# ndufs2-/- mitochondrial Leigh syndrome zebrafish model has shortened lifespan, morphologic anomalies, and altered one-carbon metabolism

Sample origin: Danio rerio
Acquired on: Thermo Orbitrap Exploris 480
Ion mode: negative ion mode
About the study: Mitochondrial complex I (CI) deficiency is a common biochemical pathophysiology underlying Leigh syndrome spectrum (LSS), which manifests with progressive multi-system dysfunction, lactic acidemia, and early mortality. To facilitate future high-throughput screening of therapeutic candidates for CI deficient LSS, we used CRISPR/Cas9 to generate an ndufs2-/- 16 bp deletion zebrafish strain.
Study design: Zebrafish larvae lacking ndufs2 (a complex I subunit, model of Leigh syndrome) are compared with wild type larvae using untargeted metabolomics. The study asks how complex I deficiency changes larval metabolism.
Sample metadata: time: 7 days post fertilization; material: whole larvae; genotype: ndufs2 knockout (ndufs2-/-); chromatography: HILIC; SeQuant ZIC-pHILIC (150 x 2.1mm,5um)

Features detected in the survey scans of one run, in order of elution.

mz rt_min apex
313.932 12.11 1.3e5
298.933 12.14 1.4e5
223.021 12.14 1.3e5
196.905 12.16 1.7e5
250.948 12.16 1.6e5
208.935 12.19 7.7e5
286.913 12.19 2.2e5
112.938 12.21 1.6e6
303.055 12.21 3.9e5
327.182 12.21 1.2e5
246.993 12.21 1.2e5
111.009 12.23 9.2e5
406.903 12.23 3.7e5
88.041 12.26 1.4e6
116.072 12.26 9.1e5
380.001 12.26 5.4e5
285.272 12.26 3.4e5
173.010 12.26 3.1e5
401.983 12.26 2.6e5
329.031 12.26 2.4e5
386.009 12.26 2.0e5
761.010 12.26 2.0e5
483.986 12.26 2.0e5
724.057 12.26 1.8e5
729.062 12.26 1.4e5
117.056 12.26 1.4e5
241.055 12.28 2.0e6
535.998 12.28 2.2e5
491.016 12.28 1.5e5
227.166 12.28 1.2e5
210.992 12.31 2.0e6
434.008 12.31 6.8e5
269.249 12.31 5.8e5
502.015 12.31 5.7e5
127.015 12.31 3.0e5
418.031 12.31 2.7e5
1044.124 12.31 2.5e5
282.253 12.31 2.3e5
360.017 12.31 1.8e5
234.099 12.31 1.8e5
